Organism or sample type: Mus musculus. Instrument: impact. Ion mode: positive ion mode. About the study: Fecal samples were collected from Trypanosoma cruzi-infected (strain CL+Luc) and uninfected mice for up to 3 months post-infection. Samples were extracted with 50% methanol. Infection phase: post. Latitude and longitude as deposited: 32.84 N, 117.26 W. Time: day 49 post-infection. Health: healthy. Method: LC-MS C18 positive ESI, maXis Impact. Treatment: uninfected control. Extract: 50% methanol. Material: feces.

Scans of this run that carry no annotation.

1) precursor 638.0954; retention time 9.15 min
635.0878 (100), 634.7507 (77), 635.4204 (63), 635.7537 (29), 117.0949 (17), 447.2923 (15), 636.0892 (14), 175.1342 (13), 87.0489 (11), 389.2505 (10), 233.1775 (9), 133.0883 (9), 157.1260 (8), 505.3331 (8), 563.3709 (8), 89.0644 (8), 99.0831 (7), 621.4237 (7), 313.1990 (6), 115.0799 (6), 421.2095 (6), 636.4245 (5), 449.2767 (5), 363.1674 (5), 483.2930 (5), 319.1727 (5), 371.2359 (5), 595.3256 (4)

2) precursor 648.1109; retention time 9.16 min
117.0938 (100), 175.1350 (55), 447.2881 (48), 133.0882 (47), 89.0634 (44), 505.3326 (42), 389.2508 (39), 563.3751 (33), 177.1167 (32), 233.1772 (31), 435.2569 (30), 99.0856 (29), 621.4193 (28), 157.1229 (27), 115.0776 (27), 567.3370 (25), 393.2125 (25), 375.2372 (22), 625.3703 (22), 331.2138 (21), 405.2470 (21), 449.2751 (20), 440.2653 (20), 87.0484 (19), 565.3626 (19), 103.0433 (19), 361.2209 (19), 549.3592 (19)

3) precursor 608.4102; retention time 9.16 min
117.0944 (100), 389.2530 (79), 447.2917 (63), 563.3768 (56), 505.3338 (48), 605.3946 (43), 371.2479 (38), 175.1348 (35), 507.2814 (32), 605.7360 (32), 331.2034 (30), 606.0632 (30), 87.0473 (30), 158.0789 (29), 410.2505 (29), 103.0422 (27), 606.3953 (27), 99.0861 (27), 391.1928 (26), 313.1995 (26), 81.0365 (23), 389.2184 (22), 157.1047 (22), 115.0786 (22), 487.3276 (22), 526.3228 (22), 468.2790 (22), 591.3944 (21)

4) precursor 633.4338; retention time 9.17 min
117.0945 (100), 133.0904 (90), 389.2491 (89), 630.4095 (80), 447.2921 (75), 175.1353 (70), 115.0790 (61), 99.0840 (59), 405.2484 (53), 630.0778 (49), 89.0634 (47), 505.3272 (46), 630.7458 (44), 563.3741 (43), 623.3925 (41), 631.9038 (41), 233.1780 (40), 432.2712 (38), 631.4033 (38), 477.3059 (36), 177.1140 (35), 419.2609 (34), 87.0482 (34), 361.2152 (34), 255.1572 (33), 549.3655 (32), 621.4168 (31), 157.1243 (30)

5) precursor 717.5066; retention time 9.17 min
117.0940 (100), 175.1347 (81), 447.2922 (59), 505.3344 (53), 157.1260 (43), 389.2479 (39), 563.3770 (38), 233.1752 (34), 115.0784 (33), 679.4581 (31), 621.4160 (27), 87.0480 (27), 313.2018 (27), 99.0848 (26), 133.0891 (26), 176.1389 (22), 713.8065 (22), 714.1355 (19), 506.3362 (19), 331.2085 (17), 255.1542 (15), 693.7957 (15), 664.1085 (14), 371.2483 (14), 89.0636 (13), 664.4374 (13), 564.3767 (13), 448.2960 (13)

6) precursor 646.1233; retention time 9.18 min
117.0944 (100), 175.1353 (93), 447.2940 (72), 621.4156 (59), 389.2497 (54), 644.4147 (54), 133.0893 (53), 505.3309 (51), 563.3759 (50), 393.2092 (46), 644.0833 (38), 643.3970 (38), 99.0852 (37), 115.0786 (36), 411.2512 (35), 643.1659 (34), 177.1152 (33), 157.1227 (31), 625.3768 (30), 233.1764 (30), 642.9145 (29), 87.0497 (28), 433.2780 (28), 509.2915 (28), 451.2530 (27), 89.0648 (25), 313.2007 (24), 491.3191 (23)

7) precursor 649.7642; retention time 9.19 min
649.7633 (100), 117.0944 (15), 389.2499 (13), 447.2912 (12), 505.3340 (12), 563.3763 (11), 175.1350 (9), 99.0844 (7), 621.4152 (6), 625.3775 (6), 133.0891 (6), 331.2082 (6), 527.3333 (6), 498.3095 (6), 393.2112 (6), 157.1266 (6), 448.2981 (6), 647.4302 (6), 469.2884 (5), 177.1156 (5), 144.0797 (5), 233.1776 (5), 451.2469 (5), 411.2475 (5), 353.2049 (5), 186.1272 (4), 188.1065 (4), 647.0737 (4)

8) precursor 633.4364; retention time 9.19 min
117.0946 (100), 175.1357 (80), 447.2886 (70), 505.3322 (62), 389.2458 (49), 563.3712 (48), 115.0789 (47), 233.1765 (45), 87.0486 (39), 99.0843 (37), 630.4172 (34), 157.1273 (34), 133.0890 (32), 477.3036 (28), 621.4154 (28), 177.1151 (26), 349.1840 (26), 407.2275 (24), 630.0864 (22), 81.0361 (21), 419.2603 (21), 313.1979 (20), 89.0630 (19), 391.2328 (19)

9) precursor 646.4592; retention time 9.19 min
117.0952 (100), 644.4205 (98), 644.0848 (95), 505.3343 (91), 175.1360 (82), 447.2920 (72), 389.2501 (70), 621.4219 (68), 563.3773 (62), 644.7535 (60), 625.3789 (59), 133.0881 (56), 393.2104 (52), 643.4083 (49), 177.1160 (45), 233.1769 (41), 115.0786 (41), 527.3328 (37), 371.2386 (35), 99.0837 (34), 331.2084 (33), 567.3306 (33), 509.2897 (30), 157.1254 (30), 313.2005 (29), 498.3118 (29), 382.2241 (28), 411.2485 (27)

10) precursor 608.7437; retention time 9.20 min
605.7341 (100), 605.4020 (47), 606.0696 (44), 447.2936 (37), 117.0949 (33), 175.1352 (30), 505.3318 (26), 389.2488 (25), 606.4001 (24), 563.3818 (22), 233.1767 (19), 331.2078 (17), 115.0786 (16), 313.2027 (15), 606.7391 (14), 391.1988 (13), 507.2855 (12), 449.2372 (12), 103.0421 (10), 448.3008 (10), 380.2464 (10), 526.3314 (10), 157.1259 (10), 108.0898 (9), 563.3385 (9), 497.3084 (9), 565.3251 (9), 449.2742 (8)

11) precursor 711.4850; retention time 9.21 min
117.0951 (100), 175.1362 (69), 133.0888 (65), 99.0843 (61), 177.1143 (50), 157.1252 (46), 89.0630 (43), 708.4603 (40), 115.0789 (36), 87.0485 (36), 233.1782 (34), 681.4355 (32), 449.2712 (26), 667.4272 (25), 447.2763 (25), 493.2943 (24), 653.4275 (24), 349.1834 (24), 683.4189 (24), 144.0794 (24), 708.7939 (24), 389.2467 (23), 639.3945 (22), 695.4576 (22), 419.2606 (21), 505.3333 (21), 623.3967 (21), 477.3017 (20)

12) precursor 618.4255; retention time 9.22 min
117.0950 (100), 175.1358 (99), 447.2881 (75), 133.0869 (60), 505.3377 (60), 615.4095 (55), 389.2512 (53), 115.0786 (47), 233.1763 (45), 99.0842 (42), 615.7380 (40), 87.0490 (39), 89.0646 (36), 563.3817 (33), 363.1996 (28), 595.3629 (27), 177.1163 (26), 425.2650 (25), 433.2736 (24), 421.2455 (23), 477.2959 (23), 419.2576 (22), 435.2589 (22), 157.1254 (21), 616.0746 (21), 512.3230 (21), 535.3425 (20)

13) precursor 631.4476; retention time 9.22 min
117.0946 (100), 447.2891 (84), 389.2495 (78), 505.3347 (78), 563.3721 (68), 629.4092 (66), 629.7446 (65), 175.1354 (55), 621.4178 (51), 133.0892 (44), 407.2264 (42), 349.1836 (40), 157.1249 (39), 581.3464 (37), 371.2443 (37), 313.2019 (32), 523.3118 (32), 144.0808 (26), 233.1761 (26), 448.2976 (25), 331.2085 (23), 89.0645 (22), 605.4053 (22), 506.3333 (21), 99.0842 (20), 177.1142 (20), 433.2788 (20), 418.2545 (19)

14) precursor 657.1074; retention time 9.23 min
117.0949 (100), 634.7489 (78), 175.1350 (77), 654.4262 (67), 654.0905 (63), 635.0858 (54), 447.2938 (47), 87.0479 (46), 133.0874 (46), 389.2540 (44), 505.3366 (43), 233.1742 (42), 654.7579 (37), 157.1228 (34), 99.0835 (33), 437.2415 (29), 313.1984 (28), 655.0808 (28), 563.3712 (27), 635.4249 (26), 103.0425 (26), 108.0879 (26), 177.1154 (25), 433.2579 (24), 371.2459 (20), 429.2788 (19), 490.3048 (19), 621.4168 (19)

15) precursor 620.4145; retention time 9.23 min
620.4130 (100), 447.2922 (14), 117.0950 (14), 175.1351 (10), 133.0893 (10), 505.3360 (9), 389.2501 (7), 331.2105 (7), 563.3769 (6), 99.0857 (6), 454.2854 (6), 595.3674 (5), 233.1797 (5), 313.1993 (5), 512.3249 (5), 425.2598 (5), 396.2429 (5), 483.3061 (5), 429.2822 (5), 421.2407 (5), 371.2408 (5), 448.2950 (4), 87.0477 (4), 305.1580 (4), 177.1162 (4), 81.0367 (4), 157.1237 (4), 363.1979 (4)

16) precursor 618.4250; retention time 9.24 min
447.2943 (100), 117.0938 (86), 389.2500 (77), 175.1344 (69), 505.3348 (65), 133.0898 (51), 563.3747 (49), 595.3680 (47), 615.4033 (41), 99.0841 (35), 313.1997 (35), 363.2009 (34), 506.3397 (33), 157.1074 (31), 233.1762 (30), 305.1593 (30), 115.0799 (29), 157.1230 (28), 89.0639 (27), 177.1153 (27), 331.2094 (27), 87.0486 (25), 173.0978 (25), 396.2391 (25), 483.3090 (24), 479.2829 (23), 433.2732 (21), 541.3463 (21)

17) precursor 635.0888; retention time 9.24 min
635.0870 (100), 447.2907 (19), 389.2480 (16), 117.0952 (13), 505.3343 (12), 563.3746 (12), 349.1814 (10), 621.4193 (9), 331.2075 (8), 175.1346 (8), 313.1985 (6), 581.3503 (6), 448.2950 (5), 465.2646 (5), 632.4059 (5), 133.0892 (5), 447.7755 (5), 233.1758 (5), 115.0794 (4), 81.0358 (4), 476.2943 (4), 157.1256 (4), 407.2210 (4), 418.2558 (4), 409.2671 (4), 390.2563 (4), 523.3073 (4), 87.0486 (4)

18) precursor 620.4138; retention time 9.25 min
620.4100 (100), 447.2935 (13), 117.0949 (12), 505.3360 (10), 175.1358 (9), 563.3745 (8), 389.2527 (7), 313.2006 (6), 595.3664 (5), 363.2003 (5), 371.2382 (5), 448.2969 (4), 454.2847 (4), 133.0905 (4), 331.2055 (4), 233.1796 (4), 99.0848 (4), 483.3047 (4), 425.2591 (4), 305.1594 (4), 380.2508 (3), 479.2805 (3), 157.1077 (3), 375.2354 (3), 115.0788 (3), 89.0648 (3), 537.3263 (3), 177.1160 (3)

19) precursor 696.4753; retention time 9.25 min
117.0939 (100), 133.0890 (76), 175.1345 (75), 233.1772 (50), 99.0853 (47), 693.4529 (46), 89.0636 (44), 157.1251 (40), 177.1157 (38), 696.4685 (36), 693.7921 (34), 87.0479 (33), 651.4318 (30), 683.4187 (28), 521.3264 (27), 144.0796 (27), 505.3332 (27), 623.4071 (26), 447.2930 (26), 493.2994 (25), 419.2675 (25), 535.3459 (25), 435.2604 (25), 391.2303 (24), 565.3595 (24), 637.4135 (24), 449.2691 (23), 407.2253 (23)

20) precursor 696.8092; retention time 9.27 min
117.0945 (100), 175.1356 (67), 133.0888 (62), 99.0841 (54), 115.0792 (51), 89.0633 (47), 177.1150 (46), 157.1248 (41), 233.1775 (40), 447.2913 (34), 87.0485 (29), 505.3300 (29), 665.4453 (28), 693.4518 (27), 667.4243 (26), 463.2849 (26), 563.3732 (26), 521.3303 (22), 693.7833 (22), 681.4369 (22), 593.3823 (21), 144.0791 (21), 433.2752 (21), 623.3954 (21), 405.2438 (20), 391.2272 (20), 507.3178 (20), 221.1413 (19)

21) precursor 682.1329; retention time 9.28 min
117.0945 (100), 175.1360 (80), 133.0894 (78), 678.7806 (48), 679.4489 (47), 99.0853 (43), 233.1756 (42), 679.1113 (40), 89.0639 (40), 177.1168 (40), 157.1242 (39), 463.2877 (36), 449.2727 (35), 115.0782 (32), 87.0485 (32), 535.3428 (31), 505.3288 (30), 593.3873 (29), 667.4194 (27), 333.1897 (26), 579.3674 (25), 389.2466 (24), 507.3137 (24), 651.4206 (24), 521.3326 (24), 680.4381 (23), 551.3394 (23), 563.3726 (23)

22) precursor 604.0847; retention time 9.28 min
117.0947 (100), 447.2928 (97), 505.3363 (74), 389.2546 (71), 563.3758 (57), 175.1357 (56), 331.2080 (55), 313.2022 (45), 133.0898 (44), 551.3392 (36), 319.1765 (33), 601.0609 (32), 87.0484 (32), 157.1258 (31), 186.1283 (31), 99.0845 (30), 115.0794 (30), 380.2454 (29), 403.2497 (29), 493.3010 (28), 491.3185 (28), 233.1765 (27), 461.2925 (25), 177.1150 (25), 377.2162 (25), 371.2432 (24), 435.2577 (22), 503.3181 (21)

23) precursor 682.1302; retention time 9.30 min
117.0944 (100), 175.1351 (61), 133.0896 (45), 177.1147 (41), 99.0848 (40), 115.0785 (36), 679.1130 (36), 447.2837 (33), 87.0477 (33), 233.1751 (33), 521.3307 (27), 623.3980 (26), 89.0640 (25), 679.4623 (25), 621.4131 (25), 157.1252 (25), 419.2596 (24), 678.7745 (23), 505.3309 (23), 361.2196 (23), 637.4094 (22), 565.3582 (22), 477.3022 (21), 433.2712 (20), 563.3766 (19), 549.3501 (19), 653.4089 (19), 463.2848 (19)

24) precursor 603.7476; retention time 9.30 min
117.0942 (100), 447.2924 (89), 505.3333 (85), 389.2532 (72), 175.1349 (63), 563.3752 (49), 435.2557 (47), 319.1723 (44), 377.2144 (39), 233.1771 (39), 600.7221 (38), 133.0888 (37), 432.2659 (37), 493.2927 (36), 600.3901 (35), 157.1237 (34), 601.0615 (33), 313.1989 (32), 448.2977 (32), 403.2448 (31), 331.2083 (31), 151.0855 (31), 157.1080 (30), 186.1273 (29), 371.2383 (27), 87.0458 (27), 99.0840 (25), 239.1502 (25)

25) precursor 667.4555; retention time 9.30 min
117.0944 (100), 87.0491 (68), 175.1352 (67), 133.0890 (66), 664.1037 (65), 664.4328 (62), 99.0841 (51), 177.1132 (45), 115.0796 (44), 89.0624 (40), 449.2699 (38), 664.7695 (38), 233.1758 (32), 563.3787 (32), 505.3343 (31), 157.1254 (30), 651.4257 (29), 623.3961 (28), 447.2848 (28), 507.3148 (27), 391.2284 (25), 609.3740 (25), 395.2550 (25), 477.3038 (25), 653.4014 (24), 621.4094 (24), 595.3618 (24), 461.2882 (23)

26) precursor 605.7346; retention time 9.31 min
605.7349 (100), 447.2912 (14), 117.0940 (11), 505.3316 (10), 389.2499 (9), 563.3762 (8), 175.1347 (8), 432.2703 (7), 603.4064 (6), 331.2073 (6), 313.1967 (6), 461.2880 (5), 151.0877 (5), 377.2146 (5), 429.2833 (5), 493.3007 (4), 319.1722 (4), 374.2285 (4), 506.3384 (4), 551.3395 (4), 157.1076 (3), 371.2408 (3), 133.0897 (3), 490.3089 (3), 99.0847 (3), 448.2970 (3), 435.2555 (3), 519.3374 (3)

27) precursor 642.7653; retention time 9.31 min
640.4126 (100), 639.7526 (73), 117.0951 (68), 175.1350 (61), 447.2920 (59), 639.4231 (55), 563.3771 (54), 505.3350 (52), 389.2504 (48), 157.1243 (39), 233.1750 (37), 621.4161 (36), 640.0886 (31), 640.9051 (28), 331.2079 (26), 435.2243 (25), 99.0852 (25), 108.0893 (24), 313.1987 (23), 377.1785 (22), 133.0878 (21), 115.0780 (21), 551.3320 (20), 380.2504 (19), 609.3592 (19), 186.1271 (19), 103.0433 (18), 620.0797 (18)

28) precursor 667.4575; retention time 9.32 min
117.0950 (100), 175.1357 (81), 133.0894 (67), 87.0484 (62), 89.0630 (57), 99.0840 (47), 505.3315 (41), 664.4374 (39), 177.1142 (39), 157.1234 (39), 664.1043 (32), 389.2481 (32), 405.2458 (31), 233.1752 (30), 563.3735 (30), 419.2602 (29), 115.0791 (28), 447.2915 (28), 621.4225 (28), 664.7690 (27), 477.3025 (27), 421.2367 (27), 637.4099 (27), 81.0367 (26), 593.3871 (26), 491.3187 (24), 391.2281 (24), 623.3945 (23)

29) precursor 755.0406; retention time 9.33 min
117.0944 (100), 175.1351 (78), 447.2906 (65), 505.3324 (61), 563.3735 (59), 389.2501 (58), 621.4166 (48), 157.1243 (44), 679.4591 (41), 233.1765 (40), 186.1258 (35), 737.4964 (32), 99.0844 (30), 157.1071 (26), 115.0790 (25), 108.0897 (21), 133.0885 (21), 448.2973 (20), 331.2115 (16), 506.3345 (16), 313.2000 (16), 291.2151 (16), 680.4596 (16), 738.4990 (15), 564.3766 (14), 371.2407 (14), 87.0478 (13), 177.1160 (13)

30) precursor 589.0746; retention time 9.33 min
447.2914 (100), 389.2487 (88), 505.3344 (62), 175.1362 (58), 563.3720 (57), 117.0942 (47), 449.2704 (36), 585.7161 (35), 331.2079 (33), 468.3001 (30), 186.1256 (30), 565.3692 (30), 313.1983 (29), 157.1263 (27), 87.0488 (27), 233.1752 (26), 507.3165 (23), 89.0642 (22), 497.3210 (22), 371.2366 (21), 445.2815 (21), 391.2276 (20), 133.0896 (20), 333.1893 (20), 99.0842 (19), 115.0793 (19), 526.3384 (19)

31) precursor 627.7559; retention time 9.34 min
117.0946 (100), 447.2882 (64), 389.2523 (59), 175.1366 (55), 625.0747 (52), 563.3749 (48), 621.4217 (41), 115.0797 (39), 624.7455 (38), 505.3275 (38), 605.3972 (36), 391.1953 (33), 99.0849 (31), 313.1985 (29), 157.1249 (29), 133.0898 (27), 233.1748 (24), 623.3617 (23), 331.2126 (23), 487.3213 (22), 624.3948 (22), 507.2999 (22), 186.1259 (22), 448.2973 (21), 449.2388 (21), 410.2502 (21), 255.1567 (20), 555.3461 (20)

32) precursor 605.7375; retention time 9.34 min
605.7342 (100), 389.2502 (20), 447.2930 (13), 117.0943 (12), 603.4085 (11), 175.1353 (10), 505.3351 (10), 563.3740 (8), 319.1760 (7), 313.1996 (7), 435.2561 (6), 374.2297 (6), 551.3379 (6), 403.2498 (5), 448.2975 (5), 377.2167 (5), 445.2773 (5), 331.2090 (4), 177.1131 (4), 233.1736 (4), 519.3291 (4), 89.0654 (3), 432.2706 (3), 345.2111 (3), 133.0882 (3), 429.2864 (3), 157.1069 (3), 432.7723 (3)

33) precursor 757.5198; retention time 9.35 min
757.5207 (100), 447.2926 (11), 505.3343 (9), 389.2530 (9), 117.0944 (9), 563.3775 (8), 621.4178 (7), 175.1359 (7), 679.4597 (6), 737.5008 (5), 157.1242 (4), 233.1772 (4), 186.1276 (4), 99.0840 (4), 313.1998 (3), 115.0791 (3), 157.1070 (3), 506.3362 (3), 622.4194 (3), 448.2965 (3), 680.4651 (3), 564.3762 (2), 331.2084 (2), 371.2415 (2), 738.5064 (2), 87.0492 (2), 215.1486 (2), 390.2531 (2)

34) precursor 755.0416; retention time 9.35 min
117.0947 (100), 175.1357 (84), 447.2937 (73), 505.3342 (69), 621.4171 (69), 563.3759 (69), 389.2514 (63), 157.1253 (45), 233.1776 (44), 679.4598 (44), 737.5022 (42), 186.1266 (42), 157.1076 (34), 115.0790 (31), 99.0844 (28), 331.2087 (23), 87.0483 (22), 622.4227 (22), 680.4654 (20), 448.2966 (20), 564.3802 (19), 215.1468 (19), 313.1997 (19), 371.2421 (17), 506.3344 (16), 133.0887 (15), 738.5039 (15), 108.0901 (14)

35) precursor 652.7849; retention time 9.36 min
117.0942 (100), 175.1353 (68), 133.0895 (64), 447.2916 (54), 505.3320 (50), 563.3704 (50), 99.0849 (49), 649.7663 (48), 649.4250 (48), 389.2473 (39), 177.1155 (36), 621.4126 (35), 535.3453 (32), 233.1754 (31), 419.2620 (29), 87.0491 (28), 115.0775 (28), 349.1834 (27), 623.4053 (27), 405.2473 (25), 551.3325 (24), 650.1025 (23), 313.1999 (23), 477.3024 (23), 507.3213 (23), 549.3621 (22), 407.2246 (22), 435.2568 (21)

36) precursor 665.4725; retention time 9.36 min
663.4338 (100), 663.7693 (97), 117.0945 (71), 175.1353 (53), 505.3339 (53), 447.2944 (53), 389.2507 (45), 563.3771 (41), 621.4170 (38), 133.0896 (37), 115.0790 (35), 393.2086 (32), 625.3795 (25), 440.2694 (25), 313.2004 (24), 331.2121 (20), 498.3103 (20), 371.2370 (20), 509.2941 (19), 564.3835 (19), 233.1780 (19), 89.0634 (19), 382.2256 (18), 87.0493 (18), 99.0836 (18), 186.1269 (18), 567.3382 (17), 419.2613 (16)

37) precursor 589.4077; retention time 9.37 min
447.2918 (100), 505.3295 (97), 586.0526 (90), 117.0937 (88), 586.3835 (79), 563.3749 (78), 389.2557 (65), 313.2008 (58), 331.2125 (58), 99.0863 (45), 391.2277 (44), 233.1744 (43), 448.3000 (43), 587.5524 (41), 587.8843 (38), 175.1355 (38), 371.2405 (37), 497.3223 (36), 380.2474 (36), 565.3621 (35), 333.1909 (35), 449.2753 (35), 468.2965 (33), 503.3254 (33), 586.7171 (32), 133.0892 (31), 87.0482 (30), 115.0800 (30)

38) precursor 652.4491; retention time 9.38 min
117.0943 (100), 447.2889 (96), 389.2520 (80), 175.1361 (70), 505.3319 (62), 563.3743 (60), 621.4173 (57), 649.4323 (56), 133.0888 (51), 349.1861 (46), 115.0794 (44), 157.1254 (38), 639.3966 (37), 649.0933 (34), 313.2007 (34), 331.2069 (33), 89.0630 (31), 99.0844 (31), 233.1772 (31), 407.2247 (30), 649.7579 (30), 177.1167 (30), 648.9365 (29), 581.3491 (27), 477.3005 (25), 87.0487 (25), 418.2575 (24), 650.0955 (23)

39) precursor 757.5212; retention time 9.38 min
757.5201 (100), 447.2925 (12), 117.0946 (11), 389.2526 (10), 505.3345 (10), 175.1351 (9), 563.3760 (9), 621.4169 (8), 737.5024 (6), 679.4601 (6), 233.1764 (5), 157.1063 (5), 186.1268 (4), 157.1254 (4), 115.0789 (3), 331.2108 (3), 448.2967 (3), 564.3809 (3), 738.5044 (3), 99.0841 (3), 215.1468 (3), 506.3387 (3), 313.1984 (2), 622.4220 (2), 680.4628 (2), 732.4852 (2), 390.2569 (2), 371.2415 (2)

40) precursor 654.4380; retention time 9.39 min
654.4359 (100), 447.2918 (14), 505.3332 (12), 117.0944 (10), 389.2468 (10), 175.1355 (9), 563.3716 (9), 639.3952 (6), 621.4150 (6), 133.0896 (6), 331.2093 (5), 157.1248 (5), 349.1841 (5), 99.0845 (4), 233.1767 (4), 177.1159 (4), 581.3539 (4), 418.2587 (4), 371.2415 (4), 407.2234 (4), 144.0792 (4), 476.3003 (4), 115.0796 (3), 87.0483 (3), 313.2007 (3), 534.3391 (3), 380.2460 (3), 425.2667 (3)

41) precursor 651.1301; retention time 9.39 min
649.0947 (100), 649.4260 (86), 648.7547 (83), 117.0944 (74), 447.2896 (68), 505.3323 (63), 563.3737 (56), 175.1366 (53), 621.4175 (52), 389.2478 (52), 133.0900 (46), 476.2992 (36), 648.6891 (34), 99.0848 (32), 349.1835 (31), 233.1764 (31), 639.3969 (29), 648.9435 (28), 648.4354 (26), 313.1997 (26), 534.3414 (25), 407.2251 (25), 331.2098 (24), 115.0794 (23), 157.1240 (22), 177.1155 (22), 581.3516 (22), 418.2530 (21)

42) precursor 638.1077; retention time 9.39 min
117.0948 (100), 175.1353 (92), 635.6620 (83), 447.2939 (73), 635.4137 (56), 635.9144 (53), 505.3351 (50), 389.2507 (45), 133.0885 (45), 563.3813 (44), 634.7518 (42), 157.1250 (39), 115.0795 (35), 233.1787 (34), 635.0898 (34), 621.4193 (29), 607.4060 (29), 177.1156 (28), 636.1600 (26), 186.1267 (24), 595.3616 (24), 593.3849 (23), 454.2897 (23), 421.2379 (22), 439.2814 (22)

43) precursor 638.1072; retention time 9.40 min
117.0950 (100), 447.2934 (79), 389.2510 (69), 505.3361 (68), 635.4141 (67), 175.1361 (64), 635.6599 (60), 563.3773 (55), 99.0844 (55), 233.1774 (54), 133.0895 (50), 87.0481 (48), 635.9141 (46), 621.4186 (45), 595.3666 (40), 479.2860 (37), 115.0792 (36), 433.2796 (36), 635.0900 (34), 305.1619 (33), 454.2829 (33), 313.1992 (32), 331.2119 (31), 634.7501 (30), 157.1247 (30), 363.1999 (29), 483.3065 (28), 425.2631 (27)

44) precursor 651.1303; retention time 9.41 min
649.0911 (100), 649.4266 (91), 648.7528 (90), 505.3317 (64), 447.2911 (53), 117.0942 (52), 389.2491 (50), 563.3761 (41), 621.4182 (39), 175.1353 (34), 648.6849 (33), 133.0894 (31), 639.3947 (28), 407.2268 (27), 349.1854 (24), 648.4333 (24), 648.9366 (23), 581.3502 (22), 157.1260 (20), 331.2091 (20), 115.0791 (18), 87.0488 (18), 564.3826 (17), 418.2529 (17), 476.2993 (17), 157.1080 (17), 99.0844 (16), 465.2676 (16)

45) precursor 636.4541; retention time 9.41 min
117.0949 (100), 447.2945 (96), 389.2528 (85), 634.0814 (71), 175.1359 (71), 634.7507 (67), 634.4187 (65), 505.3361 (63), 563.3758 (57), 99.0841 (51), 621.4157 (44), 313.2020 (38), 177.1172 (38), 371.2413 (36), 363.2014 (36), 133.0887 (35), 233.1778 (34), 425.2665 (33), 186.1273 (33), 157.1272 (33), 305.1584 (32), 331.2134 (29), 537.3204 (28), 595.3692 (28), 448.2983 (27), 512.3233 (27), 421.2415 (25), 622.4294 (25)

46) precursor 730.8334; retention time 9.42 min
117.0946 (100), 175.1360 (96), 133.0898 (76), 727.4768 (73), 233.1784 (50), 115.0787 (48), 157.1250 (48), 728.4913 (47), 727.8112 (45), 727.1389 (43), 177.1163 (43), 89.0645 (41), 728.9961 (40), 144.0809 (39), 99.0862 (32), 87.0477 (29), 535.3433 (27), 166.0927 (26), 728.1429 (24), 463.2900 (24), 505.3359 (23), 637.4115 (23), 447.2864 (22), 665.4441 (22), 725.4613 (22), 393.2112 (22), 681.4438 (22), 389.2535 (21)

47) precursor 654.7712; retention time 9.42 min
654.7697 (100), 447.2910 (29), 505.3319 (24), 389.2478 (21), 117.0945 (19), 563.3739 (16), 175.1354 (16), 621.4162 (14), 349.1837 (10), 476.2977 (9), 313.2000 (9), 418.2554 (8), 133.0896 (8), 639.3917 (8), 115.0798 (8), 448.2933 (8), 331.2089 (8), 506.3349 (8), 581.3499 (7), 447.7749 (6), 564.3751 (6), 534.3375 (6), 622.4184 (6), 87.0485 (5), 233.1762 (5), 371.2430 (5), 177.1160 (5), 476.8000 (5)

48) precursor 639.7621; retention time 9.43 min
639.7604 (100), 117.0945 (12), 447.2922 (11), 389.2524 (11), 505.3361 (10), 637.6805 (8), 175.1359 (7), 621.4196 (7), 563.3759 (7), 637.9290 (7), 637.4280 (6), 133.0891 (5), 454.2838 (5), 595.3698 (5), 331.2123 (5), 363.2018 (5), 425.2655 (5), 421.2410 (5), 371.2424 (4), 305.1600 (4), 313.2005 (4), 483.3062 (4), 564.3804 (4), 99.0836 (4), 233.1776 (4), 157.1231 (4), 537.3289 (4), 541.3489 (4)

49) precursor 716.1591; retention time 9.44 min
175.1360 (100), 117.0952 (97), 133.0884 (60), 99.0844 (53), 233.1764 (44), 157.1262 (43), 712.8004 (38), 87.0483 (35), 89.0644 (34), 713.4699 (33), 177.1165 (32), 447.2916 (31), 711.4506 (29), 463.2883 (29), 712.4589 (27), 389.2485 (25), 681.4427 (25), 349.1848 (25), 505.3334 (25), 579.3722 (25), 535.3420 (24), 405.2463 (24), 713.1392 (24), 419.2589 (24), 115.0777 (23), 477.3031 (23), 637.4167 (22), 565.3580 (22)

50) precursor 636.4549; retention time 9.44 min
634.4153 (100), 634.0814 (84), 447.2933 (70), 389.2529 (66), 634.7496 (62), 117.0950 (56), 563.3773 (49), 505.3336 (46), 621.4183 (45), 175.1366 (40), 313.2000 (37), 233.1784 (35), 157.1261 (30), 454.2869 (27), 133.0890 (25), 363.1999 (22), 448.3007 (22), 331.2136 (21), 425.2645 (21), 595.3658 (20), 537.3232 (20), 115.0788 (19), 421.2433 (19), 371.2417 (19), 380.2489 (19), 512.3286 (18), 541.3483 (18), 564.3777 (18)

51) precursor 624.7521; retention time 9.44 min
624.7501 (100), 447.2949 (13), 505.3350 (11), 389.2526 (10), 117.0947 (10), 175.1360 (9), 563.3757 (8), 621.4211 (7), 609.3837 (6), 377.2154 (6), 133.0893 (5), 493.3016 (5), 233.1786 (5), 622.0325 (5), 157.1255 (5), 435.2559 (5), 461.2938 (4), 564.3824 (4), 519.3359 (4), 551.3438 (4), 506.3358 (4), 313.2005 (4), 432.2700 (4), 490.3186 (4), 331.2111 (4), 409.2666 (3), 87.0493 (3), 433.2775 (3)
